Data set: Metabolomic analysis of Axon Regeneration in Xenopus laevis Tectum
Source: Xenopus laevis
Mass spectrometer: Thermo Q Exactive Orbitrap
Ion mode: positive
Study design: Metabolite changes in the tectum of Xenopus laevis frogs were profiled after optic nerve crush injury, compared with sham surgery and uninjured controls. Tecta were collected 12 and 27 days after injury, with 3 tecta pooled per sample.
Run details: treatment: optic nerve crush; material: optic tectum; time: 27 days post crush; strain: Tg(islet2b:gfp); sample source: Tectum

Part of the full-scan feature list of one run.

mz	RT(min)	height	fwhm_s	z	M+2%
708.4864	0.38	1.6e5	4	1	-
581.3637	0.38	1.6e5	4	-	-
516.3872	0.38	1.6e5	4	-	-
387.0856	0.38	1.6e5	4	-	-
366.2908	0.38	1.5e5	4	1	47
372.2575	0.38	1.5e5	4	-	-
742.4469	0.38	1.5e5	4	1	47
625.3899	0.38	1.5e5	4	-	-
146.9798	0.38	1.5e5	4	-	-
214.2156	0.38	1.5e5	4	-	-
254.2831	0.38	1.5e5	4	-	-
115.1228	0.38	1.4e5	3	-	-
102.1278	0.40	4.5e5	4	-	-
196.2053	0.40	2.7e5	3	1	-
100.1122	0.40	2.4e5	3	-	-
182.1897	0.40	2.3e5	3	1	-
95.0606	0.40	1.9e5	3	-	-
102.0914	0.54	1.2e6	3	-	-
79.9901	0.54	6.1e5	4	-	-
83.0607	0.54	5.9e5	4	-	-
88.1123	0.54	5.3e5	4	-	-
79.9901	0.61	1.2e6	3	-	-
352.1809	0.61	8.5e5	4	1	-
360.3608	0.61	8.2e5	4	1	-
217.1038	0.61	7.8e5	4	-	-
273.1660	0.61	6.6e5	4	1	-
318.2908	0.61	6.6e5	4	1	33
263.0878	0.61	6.5e5	4	1	4
118.0861	0.61	5.9e5	4	1	8
305.1557	0.61	5.8e5	4	1	-
261.1297	0.61	5.6e5	4	-	-
353.1438	0.61	5.5e5	4	1	-
324.1498	0.61	5.5e5	4	1	-
233.2003	0.61	5.3e5	4	1	-
69.0452	0.61	4.9e5	3	-	-
125.1070	0.61	4.7e5	4	1	-
337.1449	0.61	4.7e5	5	1	-
344.2264	0.61	4.6e5	4	1	-
300.2004	0.61	4.3e5	5	1	-
388.2523	0.61	4.2e5	5	1	-
576.4082	0.61	3.7e5	4	1	-
139.1225	0.61	3.7e5	4	1	-
296.2935	0.61	3.7e5	4	1	-
346.3089	0.61	3.6e5	4	1	-
349.1817	0.61	3.4e5	4	1	-
102.1278	0.61	3.2e5	4	-	-
208.1171	0.61	3.0e5	4	1	-
118.1225	0.61	3.0e5	4	-	-
228.2677	0.61	2.9e5	4	-	-
312.2883	0.61	2.9e5	4	-	-
81.0451	0.61	2.7e5	4	-	-
203.1747	0.61	2.7e5	4	-	-
123.0788	0.61	2.7e5	4	-	-
365.1556	0.61	2.7e5	4	-	-
95.0605	0.61	2.6e5	3	-	-
318.2778	0.61	2.6e5	4	1	-
277.1129	0.61	2.5e5	4	-	-
132.1015	0.61	2.5e5	4	-	-
215.1246	0.61	2.4e5	4	-	-
493.3114	0.61	2.4e5	4	1	-
153.1381	0.61	2.4e5	4	-	-
321.1295	0.61	2.4e5	4	1	-
553.3113	0.61	2.3e5	4	1	-
100.1122	0.61	2.3e5	4	-	-
587.2724	0.61	2.3e5	5	1	36
597.3375	0.61	2.3e5	5	-	-
270.2780	0.61	2.3e5	4	1	-
393.2078	0.61	2.3e5	4	1	-
196.2052	0.61	2.2e5	4	1	-
313.1971	0.61	2.2e5	4	1	-
409.1816	0.61	2.2e5	4	-	-
144.9816	0.61	2.1e5	4	-	-
116.1068	0.61	2.1e5	4	-	-
212.1484	0.61	2.1e5	4	-	-
103.0948	0.61	2.0e5	4	-	-
314.3039	0.61	2.0e5	4	1	-
130.1587	0.61	2.0e5	4	-	-
326.3767	0.61	2.0e5	4	-	-
331.2076	0.61	1.8e5	4	1	-
631.2983	0.61	1.8e5	4	-	-
444.3300	0.61	1.8e5	4	1	-
641.3634	0.61	1.8e5	4	1	-
509.2854	0.61	1.8e5	5	-	-
111.0916	0.61	1.8e5	5	-	-
543.2462	0.61	1.7e5	4	-	-
277.1037	0.61	1.7e5	4	-	-
449.2854	0.61	1.7e5	5	-	-
664.4603	0.61	1.7e5	4	1	-
158.1534	0.61	1.7e5	4	-	-
240.1795	0.61	1.7e5	4	-	-
119.1177	0.61	1.7e5	4	-	-
348.3246	0.61	1.7e5	4	1	13
453.2076	0.61	1.6e5	4	-	-
328.2315	0.61	1.6e5	5	-	-
233.0777	0.61	1.6e5	4	-	-
302.2829	0.61	1.5e5	4	-	-
537.3374	0.61	1.5e5	4	1	-
675.3244	0.61	1.5e5	5	-	-
242.2831	0.61	1.5e5	5	-	-
368.4235	0.61	1.5e5	4	1	-
182.1897	0.61	1.5e5	4	-	-
172.1689	0.61	1.4e5	4	-	-
308.2417	0.61	1.4e5	4	1	-
81.0450	0.69	2.0e5	5	-	-
113.1072	0.74	1.2e6	4	1	-
146.1170	0.74	1.1e6	4	1	-
360.3608	0.74	8.0e5	4	1	-
318.2909	0.74	6.6e5	4	1	31
305.1557	0.74	6.2e5	4	1	-
217.1038	0.74	5.5e5	4	-	-
263.0878	0.74	5.4e5	4	1	-
353.1438	0.74	4.9e5	4	1	-
324.1497	0.74	4.6e5	4	1	-
87.0919	0.74	4.6e5	4	-	-
273.1660	0.74	4.6e5	4	-	-
346.3089	0.74	4.2e5	4	1	-
233.2003	0.74	4.0e5	4	1	-
261.1298	0.74	4.0e5	4	-	-
532.3821	0.74	3.9e5	4	1	-
566.3431	0.74	3.8e5	4	1	36
576.4081	0.74	3.8e5	4	1	-
296.2935	0.74	3.8e5	4	1	-
610.3691	0.74	3.7e5	4	-	-
300.2005	0.74	3.5e5	6	-	-
587.2723	0.74	3.4e5	4	1	33
597.3373	0.74	3.3e5	4	1	-
553.3113	0.74	3.2e5	4	1	-
620.4342	0.74	3.1e5	4	1	-
312.2882	0.74	3.0e5	4	1	-
654.3949	0.74	3.0e5	4	1	29
95.0605	0.74	3.0e5	4	-	-
349.1817	0.74	2.9e5	4	1	-
488.3560	0.74	2.9e5	4	1	-
631.2983	0.74	2.9e5	4	1	46
522.3171	0.74	2.8e5	4	1	29
326.3766	0.74	2.8e5	4	1	-
321.1296	0.74	2.7e5	4	-	-
121.0160	0.74	2.7e5	4	-	-
87.1001	0.74	2.6e5	6	-	-
318.2778	0.74	2.6e5	5	1	-
270.2780	0.74	2.6e5	4	-	-
75.1002	0.74	2.5e5	6	-	-
365.1557	0.74	2.5e5	4	1	-
641.3634	0.74	2.4e5	4	1	-
432.2785	0.74	2.4e5	4	1	-
444.3300	0.74	2.4e5	4	1	-
509.2854	0.74	2.4e5	4	1	-
228.2677	0.74	2.4e5	4	-	-
493.3114	0.74	2.3e5	4	1	-
409.1817	0.74	2.3e5	4	1	-
277.1128	0.74	2.3e5	4	1	-
277.1037	0.74	2.2e5	4	-	-
453.2076	0.74	2.1e5	4	-	-
527.2724	0.74	2.0e5	5	1	28
664.4603	0.74	2.0e5	4	1	-
698.4209	0.74	2.0e5	4	1	-
106.0457	0.74	2.0e5	4	-	-
132.1015	0.74	2.0e5	4	-	-
393.2077	0.74	1.9e5	4	-	-
675.3241	0.74	1.9e5	4	1	43
685.3898	0.74	1.9e5	5	1	-
123.0789	0.74	1.9e5	7	-	-
543.2460	0.74	1.8e5	5	1	46
314.3039	0.74	1.8e5	4	-	-
153.1380	0.74	1.8e5	4	-	-
348.3245	0.74	1.8e5	5	-	-
81.0451	0.74	1.8e5	4	-	-
331.2076	0.74	1.8e5	5	-	-
719.3502	0.74	1.7e5	5	1	-
478.2910	0.74	1.7e5	4	-	-
313.1970	0.74	1.6e5	5	-	-
330.3140	0.74	1.6e5	5	-	-
203.1746	0.74	1.6e5	4	-	-
537.3375	0.74	1.6e5	4	1	-
368.4235	0.74	1.6e5	5	-	-
449.2854	0.74	1.6e5	4	1	-
483.2463	0.74	1.6e5	4	1	43
115.1228	0.74	1.6e5	4	-	-
476.3046	0.74	1.6e5	4	-	-
116.1068	0.74	1.5e5	4	-	-
153.1381	0.85	1.2e6	3	-	-
566.3432	0.85	1.2e6	3	1	35
620.4342	0.85	1.2e6	3	1	-
208.1172	0.85	1.2e6	3	-	-
597.3374	0.85	1.1e6	3	1	-
432.2785	0.85	1.1e6	3	1	-
587.2722	0.85	1.1e6	3	1	32
277.1038	0.85	1.1e6	3	-	-
299.1201	0.85	1.1e6	3	-	-
553.3114	0.85	1.1e6	3	1	-
522.3171	0.85	1.1e6	3	1	30
207.0744	0.85	1.1e6	3	-	-
324.1499	0.85	1.1e6	3	-	-
444.3299	0.85	1.1e6	3	1	-
493.3114	0.85	1.1e6	3	1	-
453.1655	0.85	1.1e6	3	1	-
393.2078	0.85	1.1e6	3	1	-
631.2983	0.85	1.0e6	3	1	41
348.3245	0.85	1.0e6	3	1	24
116.1069	0.85	1.0e6	3	-	-
680.4775	0.85	9.7e5	3	1	-
708.5082	0.85	9.6e5	3	1	-
139.1225	0.85	9.5e5	3	-	-
398.2397	0.85	9.5e5	3	1	-
158.1534	0.85	9.4e5	3	-	-
654.3951	0.85	9.4e5	3	1	31
641.3634	0.85	9.3e5	3	1	-
543.2463	0.85	9.2e5	3	1	38
212.1484	0.85	9.0e5	3	-	-
119.1177	0.85	8.9e5	3	-	-
146.9798	0.85	8.8e5	3	-	-
186.1846	0.85	8.8e5	3	-	-
478.2910	0.85	8.7e5	3	1	29
659.5807	0.85	8.6e5	3	1	-
453.2077	0.85	8.5e5	3	1	-
509.2854	0.85	8.5e5	3	1	-
195.1220	0.85	8.5e5	3	-	-
141.1381	0.85	8.4e5	3	-	-
172.1689	0.85	8.3e5	3	-	-
449.3468	0.85	8.2e5	3	1	-
675.3243	0.85	8.2e5	3	1	29
302.2830	0.85	8.1e5	3	1	-
476.3046	0.85	7.8e5	3	1	-
352.1809	0.85	7.8e5	3	-	-
483.2464	0.85	7.7e5	3	1	34
664.4603	0.85	7.7e5	3	1	-
280.2988	0.85	7.6e5	3	-	-
438.3771	0.85	7.6e5	3	-	-
698.4212	0.85	7.4e5	3	1	34
313.3198	0.85	7.3e5	3	-	-
497.2337	0.85	7.3e5	3	-	-
366.2907	0.85	7.3e5	3	-	-
527.2725	0.85	7.2e5	3	1	31
330.3141	0.85	7.2e5	3	-	-
449.2854	0.85	7.1e5	3	1	-
242.2833	0.85	7.0e5	3	-	-
95.0606	0.85	6.9e5	3	-	-
394.3511	0.85	6.9e5	3	1	-
272.2936	0.85	6.9e5	3	-	-
132.0029	0.85	6.8e5	3	-	-
214.2157	0.85	6.7e5	3	-	-
537.3375	0.85	6.7e5	3	1	-
200.2001	0.85	6.7e5	3	-	-
228.2313	0.85	6.5e5	3	-	-
215.1246	0.85	6.4e5	3	-	-
203.1747	0.85	6.4e5	3	-	-
233.0777	0.85	6.2e5	3	-	-
437.2339	0.85	6.2e5	3	-	-
254.2832	0.85	6.1e5	3	-	-
465.2594	0.85	5.9e5	3	-	-
685.3895	0.85	5.9e5	3	1	-
251.1843	0.85	5.9e5	3	-	-
483.1635	0.85	5.8e5	3	1	-
100.1122	0.85	5.7e5	3	-	-
499.2203	0.85	5.7e5	3	-	-
473.2626	0.85	5.7e5	3	1	-
414.2135	0.85	5.6e5	3	-	-
123.0789	0.85	5.6e5	3	-	-
111.0916	0.85	5.6e5	3	-	-
374.3400	0.85	5.4e5	3	-	-
443.3323	0.85	5.4e5	3	-	-
342.1004	0.85	5.4e5	3	-	-
81.0451	0.85	5.4e5	3	-	-
242.2468	0.85	5.4e5	3	-	-
301.0740	0.85	5.4e5	3	-	-
239.1479	0.85	5.3e5	3	-	-
130.1587	0.85	5.3e5	3	-	-
144.1378	0.85	5.2e5	3	-	-
91.0543	0.85	5.2e5	3	-	-
371.0907	0.85	5.2e5	3	-	-
338.2594	0.85	5.2e5	3	-	-
452.3200	0.85	5.2e5	3	-	-
219.0942	0.85	5.2e5	3	-	-
294.2780	0.85	5.1e5	3	-	-
271.2733	0.85	5.1e5	3	-	-
479.3572	0.85	5.1e5	3	-	-
520.3307	0.85	5.0e5	3	-	-
285.2889	0.85	5.0e5	3	-	-
258.2781	0.85	5.0e5	4	-	-
270.3143	0.85	4.9e5	3	-	-
376.2572	0.85	4.9e5	3	-	-
400.3040	0.85	4.8e5	3	-	-
299.3049	0.85	4.8e5	3	-	-
114.1276	0.85	4.8e5	3	-	-
424.3615	0.85	4.7e5	3	-	-
482.4032	0.85	4.7e5	3	1	-
571.2985	0.85	4.7e5	3	1	32
719.3503	0.85	4.6e5	3	1	45
179.0631	0.85	4.6e5	3	-	-
316.3198	0.85	4.6e5	3	-	-
368.4235	0.85	4.5e5	3	-	-
188.1638	0.85	4.4e5	3	-	-
312.3612	0.85	4.3e5	3	-	-
439.2203	0.85	4.3e5	3	-	-
405.2594	0.85	4.3e5	3	-	-
581.3636	0.85	4.3e5	3	1	-
127.1227	0.85	4.3e5	3	-	-
121.9742	0.85	4.2e5	3	-	-
196.2053	0.85	4.2e5	3	-	-
366.3199	0.85	4.0e5	3	-	-
380.3353	0.85	4.0e5	3	-	-
708.4856	0.85	4.0e5	3	1	-
541.2597	0.85	3.9e5	3	-	-
310.2726	0.85	3.9e5	3	-	-
155.1439	0.85	3.9e5	3	-	-
763.3765	0.85	3.9e5	3	1	-
434.2650	0.85	3.8e5	3	-	-
331.2076	0.85	3.8e5	3	-	-
308.2418	0.85	3.8e5	3	-	-
182.1897	0.85	3.8e5	3	-	-
615.3247	0.85	3.8e5	3	1	-
527.3095	0.85	3.8e5	3	-	-
444.3066	0.85	3.7e5	3	1	-
328.3195	0.85	3.7e5	5	-	-
742.4472	0.85	3.7e5	3	1	-
342.3352	0.85	3.7e5	3	-	-
387.0856	0.85	3.6e5	3	-	-
245.1098	0.85	3.5e5	4	-	-
228.1949	0.85	3.5e5	3	-	-
313.1971	0.85	3.5e5	4	-	-
69.0452	0.85	3.5e5	5	-	-
116.1433	0.85	3.5e5	3	-	-
352.3042	0.85	3.4e5	3	-	-
698.5324	0.85	3.4e5	3	1	-
477.3415	0.85	3.4e5	3	-	-
516.2934	0.85	3.4e5	3	-	-
129.1383	0.85	3.4e5	3	-	-
268.2106	0.85	3.4e5	3	-	-
210.1328	0.85	3.4e5	3	-	-
410.3458	0.85	3.4e5	3	-	-
240.1797	0.85	3.3e5	3	-	-
867.5222	0.85	3.3e5	3	1	-
277.0767	0.85	3.3e5	3	-	-
625.3894	0.85	3.3e5	3	1	-
468.3875	0.85	3.3e5	3	-	-
156.0416	0.85	3.3e5	3	-	-
122.0962	0.85	3.3e5	3	-	-
434.3107	0.85	3.2e5	3	-	-
461.3465	0.85	3.2e5	3	-	-
729.4157	0.85	3.2e5	3	-	-
160.1327	0.85	3.2e5	4	-	-
242.2104	0.85	3.2e5	8	-	-
495.0885	0.85	3.1e5	3	-	-
71.0819	0.85	3.1e5	3	-	-
481.2599	0.85	3.1e5	3	-	-
140.0677	0.85	3.1e5	3	-	-
396.3302	0.85	3.1e5	3	-	-
252.1431	0.85	3.0e5	3	-	-
173.0779	0.85	2.9e5	3	-	-
285.3268	0.85	2.9e5	3	-	-
399.3063	0.85	2.9e5	3	-	-
415.3013	0.85	2.9e5	3	-	-
391.1918	0.85	2.9e5	3	-	-
173.1068	0.85	2.9e5	3	-	-
268.2624	0.85	2.9e5	4	-	-
786.4734	0.85	2.9e5	3	1	-
81.9882	0.85	2.9e5	3	-	-
564.3564	0.85	2.9e5	3	-	-
425.2854	0.85	2.9e5	3	-	-
148.0963	0.85	2.9e5	3	-	-
202.1795	0.85	2.8e5	3	-	-
174.1483	0.85	2.7e5	3	-	-
164.0396	0.85	2.7e5	3	-	-
141.1017	0.85	2.6e5	4	-	-
429.3169	0.85	2.6e5	3	-	-
659.3505	0.85	2.6e5	3	1	-
240.9660	0.85	2.5e5	4	-	-
226.9506	0.85	2.5e5	3	-	-
121.0161	0.85	2.5e5	5	-	-
183.1486	0.85	2.5e5	4	-	-
181.1329	0.85	2.5e5	3	-	-
946.7735	0.85	2.5e5	3	1	-
334.2857	0.85	2.4e5	3	-	-
90.9769	0.85	2.4e5	3	-	-
526.4291	0.85	2.4e5	3	-	-
405.0517	0.85	2.4e5	3	-	-
487.3582	0.85	2.4e5	3	-	-
752.5125	0.85	2.3e5	3	-	-
244.2262	0.85	2.3e5	4	-	-
276.2678	0.85	2.3e5	5	-	-
150.1272	0.85	2.3e5	9	-	-
376.3559	0.85	2.3e5	4	-	-
518.3087	0.85	2.3e5	3	-	-
415.2097	0.85	2.2e5	3	1	-
270.2419	0.85	2.2e5	4	-	-
721.5036	0.85	2.2e5	3	1	-
108.0808	0.85	2.2e5	3	-	-
408.3667	0.85	2.2e5	4	-	-
165.1381	0.85	2.2e5	3	-	-
286.2727	0.85	2.2e5	4	-	-
459.3061	0.85	2.1e5	3	-	-
371.2751	0.85	2.1e5	3	-	-
299.2682	0.85	2.1e5	4	-	-
190.1066	0.85	2.1e5	4	-	-
473.3427	0.85	2.1e5	3	-	-
501.2175	0.85	2.1e5	5	-	-
169.1693	0.85	2.1e5	3	-	-
94.0654	0.85	2.1e5	6	-	-
172.9792	0.85	2.1e5	3	-	-
362.3037	0.85	2.0e5	4	-	-
